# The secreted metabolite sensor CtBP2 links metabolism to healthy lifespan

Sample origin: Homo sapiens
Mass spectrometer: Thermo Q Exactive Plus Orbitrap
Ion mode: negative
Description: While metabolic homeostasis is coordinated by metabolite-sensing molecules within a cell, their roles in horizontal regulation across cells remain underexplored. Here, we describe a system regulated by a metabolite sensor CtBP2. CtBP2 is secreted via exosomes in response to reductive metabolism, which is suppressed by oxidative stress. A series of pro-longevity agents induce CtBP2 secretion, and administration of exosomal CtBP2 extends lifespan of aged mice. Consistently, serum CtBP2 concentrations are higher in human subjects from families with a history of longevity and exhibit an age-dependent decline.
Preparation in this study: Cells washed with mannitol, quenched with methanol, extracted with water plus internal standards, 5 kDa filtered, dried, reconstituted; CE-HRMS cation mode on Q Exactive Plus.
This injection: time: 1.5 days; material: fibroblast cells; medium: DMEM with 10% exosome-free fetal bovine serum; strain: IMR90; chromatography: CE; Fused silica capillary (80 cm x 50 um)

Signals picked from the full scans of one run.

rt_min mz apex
7.39 211.001 2.9e4
7.39 561.123 9.0e3
7.40 108.996 3.7e4
7.40 558.064 3.6e4
7.40 427.023 1.3e4
7.40 656.041 8.9e3
7.40 278.528 8.1e3
7.40 232.069 5.0e3
7.41 554.123 1.8e4
7.41 276.558 6.9e3
7.41 94.980 5.0e4
7.41 176.936 4.1e4
7.41 76.970 1.7e4
7.41 652.099 5.7e3
7.42 292.923 1.3e5
7.42 390.900 6.3e4
7.42 75.561 1.8e4
7.42 586.854 1.6e4
7.42 216.928 9.5e3
7.42 412.882 5.9e3
7.42 414.845 5.7e3
7.42 254.913 5.4e3
7.42 196.950 5.1e3
7.42 314.905 5.0e3
7.43 488.877 3.0e4
7.43 610.799 2.6e4
7.43 512.822 2.0e4
7.43 334.879 1.3e4
7.43 236.902 1.0e4
7.43 432.856 7.5e3
7.44 108.996 3.6e4
7.44 510.858 5.7e3
7.44 352.890 5.5e3
7.45 194.946 2.5e5
7.45 282.521 7.5e3
7.46 193.100 4.9e4
7.47 158.925 9.2e3
7.47 536.068 3.5e4
7.47 144.066 6.5e3
7.48 267.530 7.7e3
7.48 189.051 6.4e3
7.48 634.045 5.5e3
7.50 94.980 4.5e4
7.50 858.979 1.8e4
7.50 76.970 1.6e4
7.50 141.017 1.2e4
7.50 956.956 1.0e4
7.50 176.038 6.5e3
7.51 761.002 7.8e4
7.51 73.671 9.2e3
7.52 663.024 2.3e5
7.52 146.046 1.8e5
7.52 685.006 9.9e3
7.52 587.029 8.2e3
7.52 323.028 6.1e3
7.52 241.012 5.0e3
7.52 782.983 5.0e3
7.53 522.041 8.1e4
7.53 453.020 5.0e4
7.53 171.041 5.6e3
7.54 129.092 6.8e3
7.55 165.040 1.4e4
7.55 565.066 9.5e3
7.55 859.067 5.1e3
7.56 128.035 1.0e5
7.56 698.553 8.2e3
7.56 772.080 6.9e3
7.56 168.028 5.5e3
7.57 734.082 7.0e3
7.57 723.091 5.9e3
7.58 796.618 7.6e3
7.58 649.565 6.7e3
7.58 674.103 5.4e3
7.59 102.056 1.8e5
7.59 341.999 3.5e4
7.59 266.004 1.6e4
7.59 146.063 1.3e4
7.60 856.686 8.0e3
7.61 162.041 1.3e4
7.61 930.212 1.3e4
7.61 930.713 5.0e3
7.62 954.751 1.2e4
7.62 636.105 8.5e3
7.63 682.014 7.0e4
7.63 660.643 1.9e4
7.64 315.081 5.6e4
7.64 931.804 9.2e3
7.64 709.631 9.0e3
7.65 685.683 1.6e4
7.65 808.198 1.2e4
7.65 1028.778 6.2e3
7.66 587.117 8.9e3
7.66 783.247 8.7e4
7.66 685.181 8.4e4
7.66 758.709 4.6e4
7.66 857.275 4.1e4
7.66 767.067 3.4e4
7.66 832.736 3.1e4
7.66 636.193 3.1e4
7.66 905.762 3.0e4
